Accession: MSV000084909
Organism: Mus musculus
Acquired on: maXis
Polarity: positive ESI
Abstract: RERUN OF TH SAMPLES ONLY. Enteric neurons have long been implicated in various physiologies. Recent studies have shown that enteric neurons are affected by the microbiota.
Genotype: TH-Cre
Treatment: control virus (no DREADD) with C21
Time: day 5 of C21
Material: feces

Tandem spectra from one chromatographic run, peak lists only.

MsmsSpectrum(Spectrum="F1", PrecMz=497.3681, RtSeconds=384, m_z=[162.9172, 184.0729, 381.3159, 495.3075], abundance=[19.3, 26.3, 22.3, 100.0])

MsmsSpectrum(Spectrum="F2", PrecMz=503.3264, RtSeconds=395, m_z=[121.0996, 237.1268, 270.8896, 445.3155, 446.3151, 465.3335, 466.3353, 501.2955], abundance=[5.8, 5.7, 6.0, 100.0, 26.3, 18.9, 13.1, 66.2])

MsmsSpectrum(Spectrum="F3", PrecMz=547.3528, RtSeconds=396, m_z=[162.9086, 276.9210, 489.3391, 490.3387, 501.2920, 502.2934, 547.3450], abundance=[1.0, 1.1, 13.5, 2.3, 4.1, 1.5, 100.0])

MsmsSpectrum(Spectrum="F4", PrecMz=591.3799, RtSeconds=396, m_z=[292.8715, 533.3646, 572.3303, 591.3714], abundance=[2.5, 6.4, 3.6, 100.0])

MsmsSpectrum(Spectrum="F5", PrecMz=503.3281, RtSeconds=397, m_z=[445.3135, 446.3117, 465.3426, 501.2942], abundance=[100.0, 27.2, 48.1, 88.2])

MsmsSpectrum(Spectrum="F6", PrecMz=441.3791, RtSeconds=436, m_z=[95.0847, 107.0844, 109.1002, 119.0848, 121.1006, 133.0995, 135.1157, 147.1159, 149.1314, 159.1155, 161.1312, 163.1473, 173.1319, 175.1471, 177.1624, 189.1626, 201.1633, 203.1783, 215.1780, 221.1885, 229.1938, 423.3603], abundance=[60.2, 47.9, 53.8, 49.2, 39.7, 56.7, 57.4, 41.4, 65.2, 45.5, 72.1, 100.0, 32.3, 62.9, 43.1, 47.3, 39.2, 80.1, 74.2, 33.4, 81.2, 43.5])

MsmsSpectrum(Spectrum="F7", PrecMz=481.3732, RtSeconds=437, m_z=[95.0838, 107.0848, 109.0996, 111.0787, 121.1008, 149.1349, 161.1304, 163.1477, 175.1458, 177.1635, 187.1457, 201.1613, 203.1778, 215.1782, 217.1936, 229.1947, 233.1881, 287.2361, 423.3633, 424.3693, 441.3674, 479.3137], abundance=[42.5, 27.7, 24.1, 21.8, 27.3, 22.7, 54.0, 100.0, 46.6, 25.7, 29.4, 33.7, 64.8, 21.8, 25.2, 41.1, 39.1, 20.3, 77.2, 30.6, 74.5, 32.9])

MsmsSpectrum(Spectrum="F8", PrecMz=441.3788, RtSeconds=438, m_z=[95.0846, 107.0843, 109.0999, 119.0847, 121.0997, 123.1164, 133.1000, 135.1156, 147.1161, 149.1310, 159.1159, 161.1312, 163.1472, 175.1473, 177.1626, 189.1636, 201.1636, 203.1788, 215.1785, 229.1940, 247.2065, 423.3616], abundance=[76.5, 54.7, 77.5, 52.5, 67.3, 40.2, 54.2, 78.2, 49.6, 62.4, 47.2, 97.6, 100.0, 65.9, 44.9, 57.0, 45.7, 84.8, 63.1, 73.9, 43.2, 54.5])

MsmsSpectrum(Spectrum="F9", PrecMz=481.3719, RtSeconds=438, m_z=[109.1007, 111.0805, 121.1019, 135.1135, 147.1140, 159.1156, 161.1306, 163.1463, 175.1484, 189.1646, 201.1606, 203.1774, 213.1619, 215.1764, 221.1853, 229.1962, 230.1884, 255.2096, 423.3637, 424.3613, 479.3107, 481.3657], abundance=[5.6, 6.5, 10.9, 11.8, 10.3, 6.4, 7.7, 23.2, 8.8, 8.2, 5.6, 10.3, 6.2, 7.2, 6.1, 5.9, 5.2, 6.3, 5.8, 6.4, 6.8, 100.0])

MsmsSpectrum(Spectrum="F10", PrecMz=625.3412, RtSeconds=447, m_z=[393.9699, 455.9875, 475.9940, 477.9885, 540.0043, 541.0096, 558.0146, 622.0284, 623.0309], abundance=[3.1, 2.4, 3.4, 4.6, 11.7, 2.3, 4.4, 100.0, 28.3])

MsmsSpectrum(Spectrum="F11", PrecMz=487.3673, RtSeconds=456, m_z=[263.0510, 319.1047, 320.1142, 375.1716, 376.1754, 485.3239, 487.3607], abundance=[3.9, 13.2, 4.8, 15.1, 7.1, 6.1, 100.0])

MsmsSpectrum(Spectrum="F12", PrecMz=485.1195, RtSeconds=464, m_z=[158.9606, 263.0453, 319.1059, 375.1792, 485.1136], abundance=[5.6, 6.2, 6.2, 6.8, 100.0])

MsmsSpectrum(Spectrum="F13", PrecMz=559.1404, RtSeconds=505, m_z=[198.8621], abundance=[100.0])

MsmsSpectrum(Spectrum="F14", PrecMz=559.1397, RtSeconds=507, m_z=[95.2279, 184.8901], abundance=[100.0, 73.5])

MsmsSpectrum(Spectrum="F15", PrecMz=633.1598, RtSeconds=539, m_z=[80.9459, 184.8895, 223.0598, 224.0619, 225.0390, 356.0745, 357.0686, 358.0530, 372.0996], abundance=[48.6, 100.0, 45.6, 44.7, 55.8, 80.1, 42.7, 43.7, 40.3])

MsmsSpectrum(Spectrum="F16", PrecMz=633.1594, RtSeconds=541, m_z=[117.9590, 132.9856, 223.0612, 356.0710, 357.0696], abundance=[37.3, 36.8, 49.0, 48.6, 100.0])

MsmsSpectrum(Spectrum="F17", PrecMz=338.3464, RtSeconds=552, m_z=[69.0690, 81.0690, 83.0845, 93.0687, 95.0846, 97.0635, 97.1001, 100.0748, 107.0844, 109.1002, 111.0797, 111.1156, 114.0902, 121.1000, 125.0951, 135.1158, 139.1105, 142.1213, 149.1313, 163.1468, 303.3033, 321.3133], abundance=[38.2, 43.3, 84.4, 41.3, 70.1, 44.8, 100.0, 55.2, 58.4, 40.3, 45.2, 30.9, 54.6, 65.7, 40.0, 99.8, 31.9, 31.0, 61.3, 31.4, 42.5, 32.3])

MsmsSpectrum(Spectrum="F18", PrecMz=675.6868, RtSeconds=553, m_z=[83.0848, 85.0994, 95.0847, 97.0636, 97.1001, 109.1008, 111.1157, 114.0891, 121.1005, 128.1043, 135.1161, 139.1102, 139.1478, 149.1301, 184.8878, 268.2628, 296.2940, 303.3036, 321.3140, 322.3207, 338.3407, 339.3433], abundance=[3.7, 4.1, 4.0, 4.8, 4.8, 5.3, 6.1, 3.9, 4.6, 6.5, 5.9, 3.6, 4.6, 5.0, 3.6, 4.7, 4.2, 10.5, 27.8, 5.5, 100.0, 30.6])

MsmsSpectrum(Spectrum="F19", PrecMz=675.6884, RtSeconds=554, m_z=[97.0996, 109.0991, 111.0790, 111.1162, 114.0897, 125.0975, 128.1046, 139.1096, 142.1196, 184.8882, 226.2157, 242.8506, 254.2462, 282.2785, 284.8101, 303.3032, 304.3081, 321.3140, 322.3175, 338.3411, 339.3433, 342.7713], abundance=[7.1, 5.8, 7.4, 8.4, 5.7, 6.4, 8.4, 6.9, 5.6, 6.0, 6.3, 5.1, 5.1, 6.4, 5.8, 15.6, 7.9, 30.8, 10.5, 100.0, 43.7, 5.7])

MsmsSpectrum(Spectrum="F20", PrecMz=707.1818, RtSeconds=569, m_z=[184.8881, 217.0385, 299.0572, 355.0566, 357.0756], abundance=[100.0, 56.4, 48.7, 69.2, 55.1])

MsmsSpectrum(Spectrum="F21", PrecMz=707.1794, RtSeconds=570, m_z=[73.0455, 181.0811, 184.8919, 190.9028, 223.0614, 226.0394, 242.8480, 285.0100, 355.0663, 356.0691, 357.0645, 358.0649, 359.0328, 360.0266, 373.1074, 446.7160, 705.4669], abundance=[35.6, 27.3, 49.3, 28.8, 36.3, 37.4, 29.9, 40.3, 80.9, 30.6, 100.0, 46.0, 41.7, 38.1, 37.8, 35.3, 29.9])

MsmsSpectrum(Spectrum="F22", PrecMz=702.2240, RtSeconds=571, m_z=[73.0448, 149.0428, 184.8856, 223.0622, 224.0613, 225.0624, 267.0003, 268.0014, 281.0496, 285.0065, 297.0800, 299.0637, 300.0622, 341.0158, 355.0696, 356.0657, 357.0708, 359.0289, 371.1008, 372.1012, 373.1031, 429.0809], abundance=[23.7, 12.6, 20.9, 34.5, 16.6, 15.6, 14.5, 9.8, 18.2, 17.6, 9.6, 31.3, 11.0, 14.3, 100.0, 29.7, 15.0, 47.9, 16.2, 10.5, 9.2, 13.4])

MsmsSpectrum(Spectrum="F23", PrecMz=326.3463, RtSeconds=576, m_z=[126.9648, 184.8864, 193.8715, 202.8543, 210.8774, 215.8891, 220.8696, 228.8966, 233.8981, 235.8936, 238.8771, 243.8831, 251.9144, 261.8917, 285.3387], abundance=[26.4, 23.1, 26.4, 29.4, 42.6, 97.6, 26.7, 36.6, 100.0, 34.5, 32.1, 35.4, 28.8, 67.0, 24.0])

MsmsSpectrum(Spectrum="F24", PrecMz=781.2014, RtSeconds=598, m_z=[190.9075, 223.0617, 225.0600, 281.0481, 285.0105, 287.0074, 297.0842, 299.0587, 300.0647, 301.0636, 342.7815, 343.0157, 355.0716, 356.0708, 357.0663, 358.0710, 359.0285, 360.0292, 371.0953, 373.1043, 417.0373, 431.0833], abundance=[22.9, 36.6, 41.4, 29.4, 50.6, 34.2, 26.5, 64.4, 23.9, 39.8, 23.1, 28.7, 89.2, 81.0, 100.0, 26.0, 58.6, 39.0, 29.2, 32.1, 39.3, 34.5])

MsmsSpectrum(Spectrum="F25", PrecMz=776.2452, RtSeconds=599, m_z=[223.0625, 224.0647, 225.0441, 266.9989, 281.0497, 285.0117, 297.0784, 299.0617, 300.0585, 341.0161, 342.0192, 355.0683, 356.0703, 357.0691, 359.0294, 360.0305, 361.0256, 371.0982, 373.0893, 415.0326, 429.0867, 430.0962], abundance=[34.1, 10.0, 21.4, 11.0, 13.6, 24.7, 16.9, 37.5, 9.6, 11.2, 11.7, 100.0, 45.5, 15.1, 48.9, 11.1, 9.9, 42.3, 15.4, 10.3, 29.0, 14.7])

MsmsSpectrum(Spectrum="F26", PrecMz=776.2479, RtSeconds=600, m_z=[103.0105, 223.0638, 224.0649, 239.0920, 281.0510, 285.0053, 286.0098, 297.0835, 299.0611, 341.0153, 355.0700, 356.0683, 357.0671, 359.0271, 360.0301, 371.0989, 373.0898, 429.0894, 430.0860, 445.1181], abundance=[6.3, 17.3, 10.9, 6.1, 13.8, 10.6, 11.5, 10.7, 47.3, 16.1, 100.0, 19.2, 20.1, 37.3, 7.1, 20.2, 8.2, 29.8, 12.7, 10.5])

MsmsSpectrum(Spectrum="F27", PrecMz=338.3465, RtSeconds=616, m_z=[83.0845, 86.0592, 95.0850, 97.0648, 97.1001, 100.0739, 107.0838, 109.1002, 111.0791, 111.1162, 114.0910, 121.0992, 123.1159, 125.0941, 128.1049, 135.1155, 142.1218, 149.1327, 156.1371, 163.1476, 303.3055, 321.3133], abundance=[75.0, 27.5, 58.3, 46.0, 87.2, 37.9, 40.7, 60.8, 40.7, 33.5, 37.2, 51.4, 32.4, 40.2, 33.2, 100.0, 35.2, 53.2, 27.7, 31.2, 28.0, 32.1])

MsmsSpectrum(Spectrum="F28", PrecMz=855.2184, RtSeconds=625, m_z=[223.0617, 225.0414, 285.0060, 299.0597, 301.0553, 302.0559, 355.0692, 356.0707, 357.0674, 358.0645, 359.0299, 360.0297, 361.0284, 371.1027, 372.1024, 373.1045, 429.0892, 430.0913, 431.0797, 445.1223, 446.1205, 855.2095], abundance=[10.3, 4.8, 5.1, 12.6, 6.4, 4.8, 25.2, 20.7, 21.0, 6.9, 8.9, 7.5, 9.3, 6.0, 7.8, 4.5, 9.9, 5.6, 5.5, 4.6, 4.9, 100.0])

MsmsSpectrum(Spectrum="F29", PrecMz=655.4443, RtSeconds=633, m_z=[228.1546, 255.1301, 445.2702, 446.2737, 447.2730, 460.2957, 461.2965, 462.3035, 511.9698, 653.3498], abundance=[4.5, 3.8, 34.9, 11.1, 3.1, 100.0, 44.9, 7.9, 3.0, 2.9])

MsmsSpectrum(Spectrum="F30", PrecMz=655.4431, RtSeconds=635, m_z=[80.9461, 124.0824, 133.9749, 190.8978, 207.1013, 209.0766, 337.1589, 417.2340, 445.2724, 460.2964, 461.2954, 478.2986], abundance=[7.8, 7.0, 12.0, 8.0, 7.7, 8.4, 7.1, 7.0, 41.9, 100.0, 29.4, 7.6])

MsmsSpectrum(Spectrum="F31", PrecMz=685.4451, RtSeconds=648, m_z=[137.0586, 190.9033, 209.0758, 251.1262, 295.1507, 479.2168, 519.2567, 639.9872, 683.3399, 685.4366], abundance=[5.9, 5.8, 5.6, 5.8, 5.5, 5.0, 5.3, 4.8, 7.6, 100.0])

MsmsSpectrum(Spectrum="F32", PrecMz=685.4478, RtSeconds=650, m_z=[80.9456, 115.9633, 123.0434, 223.0100, 235.1238, 287.1183, 519.2681, 685.4383], abundance=[8.2, 6.2, 7.8, 5.8, 6.7, 5.6, 6.8, 100.0])

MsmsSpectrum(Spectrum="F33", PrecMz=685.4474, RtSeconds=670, m_z=[107.9668, 181.0825, 216.9220, 321.1659, 329.1639, 683.4389, 685.4377], abundance=[1.4, 1.2, 1.3, 1.3, 1.6, 1.3, 100.0])

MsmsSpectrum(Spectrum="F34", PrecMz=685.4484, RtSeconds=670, m_z=[80.9467, 190.8974, 217.0803, 223.0929, 226.9509, 367.1462, 405.2427, 683.3555, 683.6060], abundance=[83.7, 57.0, 64.4, 100.0, 89.6, 66.7, 61.5, 75.5, 94.1])

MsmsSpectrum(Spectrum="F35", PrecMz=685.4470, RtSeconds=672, m_z=[685.4367], abundance=[100.0])

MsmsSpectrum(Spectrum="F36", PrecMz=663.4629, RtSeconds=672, m_z=[123.0385, 137.0564, 216.9219, 226.9515, 329.1656, 349.1912, 354.9756, 363.1676, 439.2076, 440.2116, 495.2654, 496.2681, 497.2690, 551.3258, 552.3306, 553.3299, 607.3920, 608.3889, 609.4088, 618.9944, 661.4850, 663.4556], abundance=[4.4, 4.2, 4.4, 3.5, 3.5, 3.1, 2.8, 3.3, 26.4, 6.4, 100.0, 29.7, 3.6, 55.5, 30.4, 2.9, 37.0, 18.0, 3.6, 3.2, 4.2, 12.2])

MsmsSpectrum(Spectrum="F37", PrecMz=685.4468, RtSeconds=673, m_z=[685.4370], abundance=[100.0])

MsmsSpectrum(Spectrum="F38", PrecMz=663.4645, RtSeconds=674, m_z=[132.9881, 137.0551, 184.8882, 383.1416, 439.2010, 440.2062, 495.2669, 496.2665, 497.2779, 551.3274, 552.3298, 553.3347, 607.3907, 608.4024, 609.3934, 663.4603], abundance=[3.2, 2.8, 2.6, 8.7, 27.0, 8.2, 100.0, 32.7, 5.7, 63.6, 22.6, 3.4, 41.4, 14.4, 5.5, 10.4])

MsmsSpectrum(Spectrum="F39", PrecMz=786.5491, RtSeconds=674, m_z=[122.0951, 124.0858, 125.0896, 216.9232, 273.1456, 363.1789, 421.2167, 439.2015, 495.2663, 496.2711, 497.2779, 551.3298, 552.3324, 553.3417, 607.3896, 608.3962, 609.3937, 663.4528, 664.4561, 665.4631, 783.1878, 784.1889], abundance=[19.3, 100.0, 6.2, 3.6, 2.2, 2.2, 2.4, 4.2, 18.8, 7.8, 3.8, 32.7, 11.8, 4.9, 46.8, 16.7, 6.4, 34.2, 19.7, 5.3, 2.9, 2.5])

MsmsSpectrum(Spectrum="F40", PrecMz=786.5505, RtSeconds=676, m_z=[122.0952, 123.0970, 124.0862, 125.0886, 158.9639, 197.0788, 205.0444, 226.9532, 439.2054, 495.1994, 495.2688, 496.2728, 551.3303, 552.3348, 607.3902, 608.3950, 663.4561, 664.4578], abundance=[27.1, 5.5, 100.0, 11.9, 4.3, 4.4, 7.1, 5.6, 6.3, 4.7, 25.8, 9.8, 33.0, 8.8, 39.2, 24.7, 26.2, 10.3])

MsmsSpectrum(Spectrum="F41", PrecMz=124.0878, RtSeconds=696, m_z=[77.0368, 79.0528, 83.0585, 94.0648, 105.0431, 106.0641, 107.0713, 120.0799, 121.0877, 122.0949, 124.0847], abundance=[5.2, 13.6, 4.4, 3.8, 6.8, 20.4, 27.8, 12.2, 24.5, 100.0, 12.8])

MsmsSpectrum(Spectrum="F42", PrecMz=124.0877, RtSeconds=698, m_z=[65.0397, 77.0385, 79.0537, 80.0491, 81.0696, 95.0478, 106.0631, 107.0711, 120.0789, 121.0866, 122.0956, 124.0875], abundance=[3.1, 8.0, 17.7, 6.6, 5.2, 7.6, 23.4, 24.7, 10.9, 19.0, 100.0, 11.0])

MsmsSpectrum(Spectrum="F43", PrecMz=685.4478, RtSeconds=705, m_z=[123.0393, 133.9843, 158.9642, 175.0344, 191.0293, 193.0811, 216.9188, 221.0776, 226.9511, 253.1407, 293.1353, 379.2018, 683.3591, 683.6368], abundance=[44.1, 30.8, 52.2, 35.6, 38.9, 30.8, 41.7, 31.6, 100.0, 32.8, 32.8, 30.8, 49.4, 65.2])

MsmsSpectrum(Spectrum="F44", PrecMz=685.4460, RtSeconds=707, m_z=[90.9735, 158.9644, 193.0795, 213.1094, 216.9205, 218.9184, 226.9498, 243.9369, 683.4365, 685.4365], abundance=[2.2, 3.8, 1.7, 1.8, 3.0, 1.6, 6.3, 2.0, 2.4, 100.0])

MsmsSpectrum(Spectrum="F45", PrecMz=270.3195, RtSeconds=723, m_z=[186.2218, 187.0955, 187.2261, 189.1127, 226.2528], abundance=[100.0, 13.9, 11.8, 12.8, 12.2])

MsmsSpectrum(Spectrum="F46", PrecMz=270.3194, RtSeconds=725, m_z=[124.0822, 148.0864, 172.0840, 186.2211, 187.2301, 189.1139, 227.2568, 230.1360], abundance=[14.2, 22.7, 21.4, 100.0, 22.0, 26.5, 15.2, 31.3])

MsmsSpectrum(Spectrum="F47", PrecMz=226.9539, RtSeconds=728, m_z=[90.9762, 148.0877, 158.9630, 162.9902, 167.1434, 172.0835, 183.1026, 184.2057, 189.1084, 196.1160, 202.0285, 210.1193, 225.1427], abundance=[100.0, 6.2, 9.0, 7.0, 7.6, 7.6, 6.0, 12.3, 5.5, 4.9, 6.9, 5.9, 8.0])
